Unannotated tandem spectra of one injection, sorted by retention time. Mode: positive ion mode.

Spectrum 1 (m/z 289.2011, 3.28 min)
171.0154 100
121.0156 78
153.0019 67
137.0088 64
223.1190 47
155.0213 40
221.1016 35
239.1143 24
240.1131 19
123.0151 13
205.1052 11
75.0275 10
122.0212 10
187.0949 8
196.0991 8
280.1353 8
247.2195 7
207.1044 7
242.9779 7
261.1353 7
269.8399 6
172.0157 6

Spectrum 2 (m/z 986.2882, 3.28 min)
373.2046 100
129.1026 65
983.8647 52
983.9263 45
226.1534 44
981.4046 41
983.8011 39
983.3028 36
983.7153 34
984.2192 32
943.8350 30
982.8676 30
476.2220 29
951.1561 28
983.0085 28
857.4833 27
159.0897 26
983.5850 26
924.4310 25
966.8904 25
251.1073 25
960.9736 25

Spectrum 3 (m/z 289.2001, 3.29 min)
171.0152 100
239.1150 96
121.0139 76
223.1194 75
137.0099 66
153.0038 36
173.0137 24
224.1213 21
240.1146 16
154.0158 14
221.1108 11
155.0172 10
205.0918 10
247.0703 10
225.1158 9
289.2022 9
122.0123 8
287.0557 7
151.1181 7
172.0141 7
200.1016 6
183.1763 6

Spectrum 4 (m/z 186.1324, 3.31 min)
163.1156 100
181.1267 35
145.1049 35
186.1316 20
127.0959 15
146.1076 10
75.0272 7
93.0391 7
128.0945 6
164.1202 4
99.0633 3
83.0857 3
107.0502 2
89.0449 2
143.0898 2
182.1245 2
165.1120 2

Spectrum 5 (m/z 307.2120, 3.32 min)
307.2100 100
223.1201 65
239.1146 58
121.0146 55
137.0102 52
153.0021 42
171.0131 41
221.1001 20
289.1964 18
155.0181 15
205.1024 15
154.0037 12
240.1216 12
224.1187 9
260.2070 8
122.0153 8
172.0142 8
138.0094 8
285.1054 8
225.1176 7
290.2109 7
154.0488 7

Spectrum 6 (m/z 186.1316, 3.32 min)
163.1155 100
145.1061 36
127.0961 20
181.1246 15
75.0282 14
186.1317 14
164.1188 10
79.0236 4
111.0818 2
89.0454 2
162.9533 2
127.0758 2

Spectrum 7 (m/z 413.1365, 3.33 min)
142.9384 100
413.1332 19
411.3053 11
273.2150 11
225.1127 7
221.1539 7
280.1362 7
144.9334 6
174.0705 6
218.1239 6
335.1304 6
109.0736 6
107.0462 5
411.2112 5
172.9761 5
143.1322 5
213.1640 5
255.0887 5
118.0740 5
309.1869 5
373.0413 5
254.1956 4

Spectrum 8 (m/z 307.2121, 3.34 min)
307.2120 100
121.0146 28
223.1170 22
239.1116 21
171.0135 19
153.0048 13
205.1052 9
137.0078 9
122.0146 7
240.1124 7
172.0195 6
289.1984 6
241.1197 5
138.0071 5
221.1015 5
194.0895 5
155.0188 4
206.1057 4
155.0022 4
225.1207 3
162.0127 3
139.0085 3

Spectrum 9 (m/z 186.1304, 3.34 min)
163.1154 100
181.1259 48
145.1049 44
127.0953 26
186.1308 13
164.1163 8
79.0207 6
89.0395 4
107.0544 3
182.1237 3
128.0917 3
77.0101 3
96.0156 3
155.0216 3
136.0930 2
75.0265 2
95.0135 2
167.0736 2
133.0671 2
103.0581 2

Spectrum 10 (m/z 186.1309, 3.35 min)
163.1162 100
181.1265 31
127.0950 28
145.1046 27
186.1324 18
164.1161 11
75.0280 6
128.0960 6
182.1277 4
93.0397 3
146.1084 3
83.0884 3
163.0037 3
107.0521 2
103.0620 2
79.0226 2

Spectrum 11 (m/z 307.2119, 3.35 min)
307.2117 100
239.1141 59
121.0141 55
153.0045 48
223.1183 44
205.1075 36
137.0083 23
221.1056 17
171.0138 16
240.1162 10
123.0130 9
134.0190 8
241.1121 8
276.1964 8
195.0612 7
222.1042 7
169.0380 7
173.1357 7
227.1730 7
139.0226 7
137.0614 7
154.0061 6

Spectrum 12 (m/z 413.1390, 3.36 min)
142.9394 100
254.2024 15
133.1026 11
328.9093 11
249.0704 11
227.1822 10
247.0629 9
394.3056 9
266.0724 8
292.1927 8
337.2677 8
389.1325 8
134.9982 8
169.1027 8
273.8124 7
140.9981 7
327.1141 7
355.0383 7
181.0833 7
267.0624 7
283.0925 7
142.9709 6

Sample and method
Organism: Homo sapiens
Mass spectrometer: maXis
Preparation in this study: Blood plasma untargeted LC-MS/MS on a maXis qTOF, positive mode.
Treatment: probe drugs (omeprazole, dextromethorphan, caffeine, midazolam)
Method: LC-MS/MS positive mode maXis
Time: 060 min after dosing
Clinical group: before antibiotics
Material: blood plasma
Data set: INN - Drug Metabolism Blood
Repository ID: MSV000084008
